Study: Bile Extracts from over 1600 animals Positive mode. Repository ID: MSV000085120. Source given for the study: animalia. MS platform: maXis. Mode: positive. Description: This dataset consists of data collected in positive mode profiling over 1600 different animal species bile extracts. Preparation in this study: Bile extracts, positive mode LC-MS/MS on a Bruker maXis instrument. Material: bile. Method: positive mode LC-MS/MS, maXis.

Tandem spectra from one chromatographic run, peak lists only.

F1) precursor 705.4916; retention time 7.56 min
184.0745 ... 461
339.2911 ... 278
349.0535 ... 142
365.1921 ... 137
367.2090 ... 1215
368.2133 ... 221
391.2083 ... 157
421.2140 ... 99
423.2315 ... 493
424.2396 ... 95
702.4574 ... 206
703.3442 ... 133
703.4697 ... 1863
705.4895 ... 9999

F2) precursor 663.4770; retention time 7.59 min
184.0757 ... 265
311.2542 ... 239
313.2745 ... 244
323.1807 ... 319
349.2000 ... 241
351.2153 ... 822
353.1910 ... 231
353.2267 ... 999
354.2318 ... 272
407.2413 ... 370
409.2536 ... 799
660.4479 ... 553
661.4601 ... 4497
663.4779 ... 9999

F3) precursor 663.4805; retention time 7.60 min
184.0742 ... 449
313.2781 ... 735
323.1855 ... 435
335.2580 ... 385
349.2033 ... 622
351.2131 ... 688
352.2141 ... 507
353.2238 ... 522
407.2308 ... 550
409.2212 ... 370
409.2527 ... 520
660.4478 ... 1175
661.4631 ... 6425
663.4777 ... 9999

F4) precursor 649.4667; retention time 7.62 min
121.0974 ... 719
123.1203 ... 760
159.1176 ... 1319
184.0735 ... 1589
237.1433 ... 712
253.1396 ... 774
291.1855 ... 1016
323.2169 ... 760
335.1289 ... 1071
337.2261 ... 726
339.2682 ... 905
647.2427 ... 809
647.4449 ... 3220
649.4626 ... 9999

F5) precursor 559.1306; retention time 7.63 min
121.1039 ... 315
142.9416 ... 539
163.1146 ... 519
173.1386 ... 292
245.1382 ... 625
249.1098 ... 2196
301.1730 ... 315
305.1278 ... 668
311.2632 ... 292
313.2804 ... 292
337.2662 ... 290
556.3083 ... 287
557.3379 ... 539
559.1318 ... 9999

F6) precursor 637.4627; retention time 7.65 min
117.0730 ... 359
173.1352 ... 377
227.1333 ... 385
277.1398 ... 470
291.1967 ... 511
313.2621 ... 631
323.1786 ... 631
325.2016 ... 1988
379.2147 ... 619
381.2286 ... 438
634.3829 ... 438
634.4276 ... 701
635.4500 ... 4448
637.4668 ... 9999

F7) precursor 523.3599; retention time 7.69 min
104.1101 ... 997
106.0437 ... 460
167.0787 ... 742
184.0744 ... 4357
185.0725 ... 892
209.0746 ... 537
212.0984 ... 637
339.3034 ... 526
341.3071 ... 1035
381.2992 ... 653
454.4216 ... 465
521.2849 ... 476
521.3345 ... 1229
523.3575 ... 9999

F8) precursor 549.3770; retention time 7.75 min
119.0977 ... 462
135.1131 ... 410
184.0741 ... 729
209.0774 ... 762
211.0962 ... 743
239.1232 ... 462
249.0986 ... 391
339.2477 ... 419
339.2902 ... 558
341.3047 ... 386
493.9987 ... 372
547.3174 ... 1143
547.3593 ... 3325
549.3762 ... 9999

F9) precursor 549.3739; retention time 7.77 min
121.1073 ... 544
133.9866 ... 501
137.1319 ... 501
147.1140 ... 562
153.0777 ... 435
161.0964 ... 489
184.0733 ... 767
211.0796 ... 477
218.9175 ... 507
233.0663 ... 435
298.3358 ... 707
547.3485 ... 1915
547.4040 ... 580
549.3745 ... 9999

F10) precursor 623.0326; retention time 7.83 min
289.9445 ... 727
331.9531 ... 1391
351.9633 ... 902
393.9696 ... 2838
413.9800 ... 1619
415.9742 ... 1402
455.9827 ... 1707
457.9862 ... 717
475.9975 ... 2280
477.9911 ... 4084
540.0057 ... 9999
541.0048 ... 1363
558.0165 ... 3228
623.0344 ... 9206

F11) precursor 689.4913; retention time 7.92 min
184.0737 ... 2939
282.2757 ... 722
331.1618 ... 412
339.2866 ... 546
340.2878 ... 432
349.2030 ... 608
351.2124 ... 2218
352.2194 ... 479
380.2083 ... 408
407.2043 ... 522
407.2430 ... 479
686.4555 ... 702
687.4720 ... 4594
689.4926 ... 9999

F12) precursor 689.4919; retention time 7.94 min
184.0740 ... 2971
339.2888 ... 644
350.1658 ... 401
351.2121 ... 743
352.2331 ... 588
375.2166 ... 669
381.1952 ... 500
381.2311 ... 489
407.2344 ... 577
686.4427 ... 507
686.4930 ... 415
687.4245 ... 1781
687.4766 ... 4572
689.4974 ... 9999

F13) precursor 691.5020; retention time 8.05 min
184.0353 ... 1063
184.0748 ... 3293
236.2371 ... 1987
237.2449 ... 1005
351.2100 ... 1514
353.2351 ... 1506
355.2419 ... 1056
379.2516 ... 1263
381.2266 ... 1108
407.2372 ... 1787
688.4973 ... 1971
689.4213 ... 3359
689.4974 ... 9232
691.5037 ... 9999

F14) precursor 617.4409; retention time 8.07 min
95.0870 ... 2368
273.1795 ... 2232
307.1816 ... 6253
308.2006 ... 2077
311.2574 ... 2737
313.2770 ... 2427
333.2078 ... 2563
363.2075 ... 3650
393.9730 ... 3144
413.9844 ... 3106
477.9933 ... 4756
540.0096 ... 9455
558.0171 ... 5610
615.4343 ... 9999

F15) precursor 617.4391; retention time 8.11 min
145.1017 ... 1207
184.0755 ... 2280
335.1132 ... 1456
393.9737 ... 1753
413.9816 ... 1283
415.9713 ... 1274
455.9884 ... 1523
477.9870 ... 2375
539.9771 ... 2193
540.0143 ... 4013
558.0247 ... 1293
615.3785 ... 1935
615.4276 ... 2002
617.4460 ... 9999

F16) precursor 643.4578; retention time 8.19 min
213.1605 ... 724
273.1859 ... 692
313.2449 ... 788
331.1486 ... 865
331.1894 ... 1256
333.2082 ... 756
335.2018 ... 1006
363.2146 ... 570
365.2294 ... 666
387.2072 ... 628
389.2252 ... 673
640.4387 ... 570
641.4372 ... 2710
643.4496 ... 9999

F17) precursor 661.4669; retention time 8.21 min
117.0720 ... 680
184.0761 ... 921
200.9552 ... 782
311.2426 ... 840
313.1893 ... 687
313.2473 ... 1294
313.2823 ... 1169
321.1593 ... 1177
349.1639 ... 680
349.1938 ... 980
405.2130 ... 877
658.4286 ... 1250
659.4462 ... 3193
661.4622 ... 9999

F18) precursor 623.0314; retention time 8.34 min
289.9474 ... 695
331.9498 ... 1242
351.9568 ... 809
393.9691 ... 2076
413.9712 ... 1548
415.9727 ... 1030
455.9850 ... 1656
457.9811 ... 896
475.9913 ... 2051
477.9890 ... 3354
540.0060 ... 9999
541.0117 ... 910
558.0166 ... 2466
623.0319 ... 6886

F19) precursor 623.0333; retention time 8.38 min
331.9577 ... 1471
351.9632 ... 1064
393.9645 ... 2120
413.9786 ... 1967
415.9716 ... 1443
455.9854 ... 2500
475.9945 ... 2268
477.9878 ... 3019
540.0084 ... 8587
541.0132 ... 1428
558.0171 ... 2466
619.4618 ... 929
621.4630 ... 1313
623.0312 ... 9999

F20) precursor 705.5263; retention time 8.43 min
158.9582 ... 693
184.0721 ... 9999
185.0777 ... 1456
186.0812 ... 1107
200.9529 ... 693
226.9552 ... 1498
367.2491 ... 1516
645.4747 ... 936
649.4371 ... 704
702.4362 ... 859
702.4855 ... 1018
703.4044 ... 1456
703.4959 ... 4133
705.5320 ... 8276

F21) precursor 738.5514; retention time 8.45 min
183.1146 ... 136
184.0708 ... 444
226.9525 ... 139
339.2911 ... 142
375.1986 ... 149
484.3306 ... 130
573.3978 ... 138
619.4732 ... 133
671.4971 ... 153
720.5076 ... 145
735.4992 ... 449
736.4753 ... 237
736.5300 ... 177
738.5522 ... 9999

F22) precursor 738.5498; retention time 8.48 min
184.0716 ... 1024
317.2101 ... 360
339.2907 ... 356
399.2260 ... 336
437.2026 ... 336
558.4750 ... 410
599.4285 ... 402
603.4349 ... 520
735.4510 ... 649
735.4970 ... 712
735.5472 ... 813
736.4550 ... 430
736.5475 ... 762
738.5497 ... 9999

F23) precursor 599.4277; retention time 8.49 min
142.9413 ... 903
200.9547 ... 1174
283.2649 ... 1114
289.1791 ... 2671
311.2921 ... 1708
312.3058 ... 1429
313.2643 ... 828
345.2073 ... 820
415.2700 ... 1121
561.2943 ... 1301
596.6121 ... 1753
597.4581 ... 2121
597.6037 ... 888
599.4260 ... 9999

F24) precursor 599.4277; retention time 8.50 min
142.9348 ... 887
200.9567 ... 1251
227.1311 ... 906
261.1467 ... 2722
284.2680 ... 937
289.1743 ... 1283
290.1819 ... 918
311.2943 ... 962
312.3282 ... 2043
317.1766 ... 1170
345.2019 ... 1081
596.5997 ... 918
597.4400 ... 944
599.4279 ... 9999

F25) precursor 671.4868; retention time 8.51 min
135.1123 ... 693
143.0863 ... 731
184.0732 ... 2071
331.1745 ... 693
333.1671 ... 983
333.1959 ... 1247
334.2088 ... 687
357.2044 ... 1882
601.4478 ... 1373
603.4651 ... 1120
604.4681 ... 1575
669.3588 ... 875
669.4653 ... 3042
671.4781 ... 9999

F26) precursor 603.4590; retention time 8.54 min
255.1530 ... 360
289.1920 ... 311
290.1718 ... 317
291.1816 ... 314
292.1939 ... 311
293.1752 ... 380
293.2092 ... 594
311.2619 ... 597
313.2822 ... 500
349.2276 ... 788
600.4344 ... 862
601.3191 ... 345
601.4458 ... 2741
603.4590 ... 9999

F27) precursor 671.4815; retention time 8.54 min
184.0755 ... 1595
313.2757 ... 859
333.1980 ... 958
334.2063 ... 675
357.2079 ... 590
359.2126 ... 689
360.0279 ... 1194
361.0243 ... 576
389.2210 ... 580
603.4647 ... 2440
604.4487 ... 911
669.4006 ... 1426
669.4697 ... 4243
671.4845 ... 9999

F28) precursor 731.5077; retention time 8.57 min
184.0742 ... 6160
227.1158 ... 1522
278.2705 ... 1347
313.2718 ... 1401
339.2905 ... 1522
393.2192 ... 2236
393.2542 ... 4001
417.2576 ... 1967
449.2817 ... 2089
671.4761 ... 2533
729.3417 ... 2425
729.3992 ... 2911
729.4861 ... 7642
729.5289 ... 9999

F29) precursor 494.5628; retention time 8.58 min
117.0681 ... 303
135.1232 ... 418
184.0745 ... 721
184.8928 ... 486
241.1808 ... 337
244.8398 ... 367
316.7924 ... 290
335.2983 ... 286
336.7899 ... 320
451.3829 ... 286
494.5591 ... 9999

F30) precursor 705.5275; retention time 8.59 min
158.9614 ... 701
184.0704 ... 4609
226.9458 ... 1417
241.1548 ... 569
264.2688 ... 717
265.2655 ... 810
299.0579 ... 777
393.2626 ... 876
449.2890 ... 958
702.5054 ... 931
703.3751 ... 629
703.4218 ... 679
703.4880 ... 2359
705.5280 ... 9999

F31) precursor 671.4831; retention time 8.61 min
200.9554 ... 610
331.1914 ... 651
333.2052 ... 2925
335.1807 ... 1071
335.2156 ... 954
339.2468 ... 678
545.3677 ... 601
601.4418 ... 701
603.4324 ... 701
603.4612 ... 904
604.4570 ... 624
669.3887 ... 624
669.4694 ... 2391
671.4829 ... 9999

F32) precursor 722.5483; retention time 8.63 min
105.0738 ... 310
184.0735 ... 8949
185.0774 ... 442
186.0821 ... 537
216.9231 ... 352
226.9512 ... 730
244.9852 ... 397
320.8524 ... 427
587.4153 ... 299
685.3815 ... 306
685.4381 ... 352
719.5237 ... 1354
720.5189 ... 847
722.5520 ... 9999

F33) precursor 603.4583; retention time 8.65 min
142.9425 ... 801
157.1284 ... 795
174.9596 ... 508
270.9797 ... 547
275.2034 ... 502
291.1891 ... 3134
292.1860 ... 573
293.2081 ... 756
313.2657 ... 684
347.2204 ... 1114
429.1536 ... 521
561.2831 ... 847
601.4445 ... 8827
603.4554 ... 9999

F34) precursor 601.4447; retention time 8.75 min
158.9718 ... 820
184.8842 ... 430
200.9502 ... 1227
226.9485 ... 492
245.1443 ... 430
289.1795 ... 1046
293.2049 ... 752
311.2441 ... 498
317.2084 ... 1374
349.2429 ... 509
373.2430 ... 843
561.2888 ... 600
562.2921 ... 430
601.4421 ... 9999

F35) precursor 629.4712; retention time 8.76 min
121.1038 ... 843
142.9433 ... 647
200.9574 ... 776
226.9468 ... 1012
296.9101 ... 461
313.2486 ... 495
313.2729 ... 709
317.2079 ... 2636
373.2267 ... 928
561.2849 ... 2790
562.2925 ... 495
627.3454 ... 1018
627.4619 ... 7836
629.4752 ... 9999

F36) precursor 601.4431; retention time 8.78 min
158.9640 ... 1110
200.9514 ... 1164
208.1474 ... 494
289.1808 ... 2140
291.1951 ... 1256
293.2110 ... 994
311.2833 ... 646
313.2537 ... 585
317.2070 ... 500
319.2316 ... 579
345.1980 ... 1372
561.2704 ... 738
599.4327 ... 1055
601.4412 ... 9999

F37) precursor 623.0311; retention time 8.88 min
289.9513 ... 738
331.9557 ... 1488
340.3574 ... 812
351.9631 ... 818
393.9676 ... 1210
413.9726 ... 1251
415.9695 ... 1241
455.9939 ... 1837
475.9952 ... 2158
477.9902 ... 4057
540.0045 ... 9999
541.0157 ... 1356
558.0126 ... 2538
623.0356 ... 9180

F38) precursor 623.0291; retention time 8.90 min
289.9490 ... 1266
331.9520 ... 1299
351.9629 ... 1042
393.9643 ... 1985
413.9746 ... 2192
415.9711 ... 1474
455.9845 ... 2406
456.9738 ... 883
475.9930 ... 2703
477.9889 ... 5443
540.0077 ... 9999
541.0009 ... 969
558.0179 ... 3263
623.0373 ... 9877

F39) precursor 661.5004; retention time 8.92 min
200.9547 ... 536
252.8763 ... 885
323.2161 ... 2639
351.2512 ... 820
379.2462 ... 1459
380.2526 ... 520
591.2905 ... 563
603.4579 ... 584
604.4742 ... 622
605.4747 ... 670
658.4673 ... 686
658.5087 ... 761
659.4836 ... 2778
661.5073 ... 9999

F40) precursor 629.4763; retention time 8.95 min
142.9434 ... 330
158.9662 ... 264
218.9196 ... 237
291.1902 ... 1052
319.2196 ... 1118
320.2379 ... 288
339.2725 ... 261
347.2198 ... 373
371.2076 ... 249
375.2490 ... 501
561.2821 ... 436
627.3586 ... 267
627.4569 ... 2286
629.4755 ... 9999

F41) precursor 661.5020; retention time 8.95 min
124.1219 ... 1362
182.8994 ... 1436
323.2182 ... 1995
335.1209 ... 2780
339.2858 ... 1380
347.2173 ... 1921
349.2315 ... 2443
351.1980 ... 1362
351.2446 ... 3226
407.2662 ... 1995
528.4862 ... 1436
531.3115 ... 1455
658.5132 ... 5613
659.4884 ... 9999

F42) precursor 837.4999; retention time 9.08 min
142.9370 ... 756
158.9641 ... 2109
226.9499 ... 3757
430.9308 ... 731
634.4934 ... 750
759.5466 ... 1135
760.5592 ... 1038
834.5522 ... 763
834.6240 ... 948
834.7126 ... 679
835.5032 ... 705
835.6146 ... 936
835.6768 ... 865
837.4923 ... 9999

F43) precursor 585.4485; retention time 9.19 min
109.1043 ... 492
142.1316 ... 514
309.2437 ... 707
311.2476 ... 514
331.2235 ... 430
558.0248 ... 452
583.4752 ... 441
585.4440 ... 9999

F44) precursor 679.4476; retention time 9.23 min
107.0864 ... 519
218.9241 ... 616
270.9886 ... 568
339.2449 ... 1004
395.2217 ... 506
421.2269 ... 533
445.0276 ... 519
611.4625 ... 9999
612.4611 ... 4724
613.4717 ... 1357
676.4195 ... 609
676.4964 ... 713
677.3516 ... 547
677.5343 ... 2514

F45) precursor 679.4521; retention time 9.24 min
200.9227 ... 581
200.9515 ... 1279
299.1942 ... 597
311.2628 ... 930
351.2196 ... 643
368.2245 ... 643
369.2053 ... 628
611.4630 ... 9999
612.4678 ... 4875
613.4357 ... 1108
613.4797 ... 1093
676.5085 ... 737
677.4692 ... 1605
677.5162 ... 1876

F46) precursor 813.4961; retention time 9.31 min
142.9339 ... 720
158.9620 ... 784
184.0746 ... 1313
200.9453 ... 1172
216.9374 ... 798
226.9519 ... 1843
356.0750 ... 614
611.4406 ... 649
735.4315 ... 572
735.5886 ... 1278
811.4864 ... 840
811.5651 ... 1391
811.6103 ... 1102
813.4959 ... 9999

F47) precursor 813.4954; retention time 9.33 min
158.9643 ... 789
184.0674 ... 500
226.9572 ... 414
267.1222 ... 509
360.1885 ... 358
517.3456 ... 427
560.4387 ... 367
611.4436 ... 522
735.5411 ... 699
809.4852 ... 406
809.5379 ... 470
810.6649 ... 371
811.5719 ... 798
813.4961 ... 9999

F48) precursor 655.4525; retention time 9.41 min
226.9418 ... 277
291.1934 ... 271
299.2012 ... 403
345.2320 ... 271
585.4648 ... 265
586.4684 ... 314
587.3293 ... 381
587.4578 ... 9999
588.3115 ... 282
588.3470 ... 288
588.4633 ... 4558
588.5510 ... 334
589.4717 ... 989
653.4982 ... 282

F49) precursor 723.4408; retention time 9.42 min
216.9263 ... 461
333.2387 ... 659
337.0907 ... 379
471.2702 ... 401
586.4504 ... 390
587.4575 ... 9999
588.4017 ... 1280
588.4630 ... 4065
589.4189 ... 571
589.4716 ... 978
685.4223 ... 1373
720.5198 ... 483
721.4675 ... 483
721.5786 ... 406

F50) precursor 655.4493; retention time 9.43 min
211.1245 ... 316
299.1949 ... 778
319.2228 ... 752
325.1558 ... 295
373.2268 ... 478
375.2318 ... 355
585.4539 ... 402
587.2615 ... 372
587.4639 ... 9999
588.2397 ... 431
588.3761 ... 637
588.4648 ... 4565
589.4672 ... 1598

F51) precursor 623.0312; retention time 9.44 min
247.9318 ... 1241
289.9467 ... 1460
331.9524 ... 1597
351.9238 ... 1513
353.9515 ... 1158
393.9720 ... 2407
413.9807 ... 1718
415.9781 ... 1460
476.0006 ... 2657
477.9865 ... 4534
539.9427 ... 1407
540.0084 ... 9999
558.0187 ... 2452
623.0347 ... 8877

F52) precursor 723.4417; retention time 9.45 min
200.9477 ... 565
313.2258 ... 302
471.2894 ... 355
587.3730 ... 1479
587.4619 ... 9999
588.4664 ... 2413
589.4546 ... 560
590.4689 ... 311
657.5234 ... 489
658.5043 ... 320
685.4047 ... 920
685.4545 ... 444
720.5589 ... 715
721.5088 ... 666

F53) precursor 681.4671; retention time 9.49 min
158.9663 ... 1069
259.9740 ... 575
371.1967 ... 559
382.2187 ... 559
549.4567 ... 695
613.3873 ... 1373
613.4846 ... 9999
614.3228 ... 654
614.3536 ... 1037
614.4760 ... 2082
636.5244 ... 543
678.5026 ... 550
679.4889 ... 598

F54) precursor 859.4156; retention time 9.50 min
158.9653 ... 5590
226.9122 ... 613
226.9505 ... 9999
227.9578 ... 637
267.1204 ... 630
294.9442 ... 896
630.3566 ... 501
855.5026 ... 454
855.7452 ... 690
856.6539 ... 825
856.7451 ... 1043
857.1874 ... 589
857.5678 ... 1420
857.6432 ... 1786

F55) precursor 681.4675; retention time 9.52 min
319.1893 ... 381
352.2352 ... 437
363.8263 ... 381
549.4482 ... 376
613.3167 ... 825
613.3697 ... 835
613.4770 ... 9999
614.4872 ... 4133
615.4405 ... 611
615.5057 ... 1178
679.4709 ... 527

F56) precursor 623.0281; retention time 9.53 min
289.9482 ... 1338
309.9447 ... 1303
349.9458 ... 1374
393.9447 ... 2651
415.9861 ... 2130
455.9843 ... 1173
475.9922 ... 2382
477.9952 ... 3729
539.9182 ... 1512
540.0084 ... 8491
541.0082 ... 1382
557.9791 ... 2008
558.0149 ... 4458
623.0313 ... 9999

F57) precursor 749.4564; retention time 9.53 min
161.1358 ... 408
225.0809 ... 468
226.9540 ... 552
367.2096 ... 450
380.0967 ... 498
383.1764 ... 414
493.3422 ... 480
613.4771 ... 9999
614.4745 ... 4672
615.5010 ... 996
711.3996 ... 600
746.5671 ... 480
747.4886 ... 552
747.5746 ... 522

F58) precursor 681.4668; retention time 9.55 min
135.0066 ... 243
301.1903 ... 257
359.2507 ... 316
611.6003 ... 246
613.3703 ... 731
613.4741 ... 9999
614.0295 ... 243
614.4192 ... 784
614.4791 ... 3667
615.4628 ... 775
615.4942 ... 942
615.8725 ... 290
678.4703 ... 304
679.4927 ... 287

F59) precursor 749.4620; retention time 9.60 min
158.9666 ... 562
270.9740 ... 695
327.1730 ... 635
421.2335 ... 865
612.4426 ... 756
613.3985 ... 1523
613.4807 ... 9999
614.4819 ... 4213
615.4913 ... 1070
616.4203 ... 611
746.4866 ... 683
746.5549 ... 611
747.4122 ... 550
747.5519 ... 713

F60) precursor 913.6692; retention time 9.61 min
158.9640 ... 3012
226.9522 ... 9999
294.9352 ... 655
365.1760 ... 670
367.1971 ... 709
613.4957 ... 740
659.4619 ... 801
777.5354 ... 647
846.5808 ... 632
846.6284 ... 870
910.6503 ... 1086
910.7065 ... 724
911.6507 ... 2634
913.6819 ... 5214
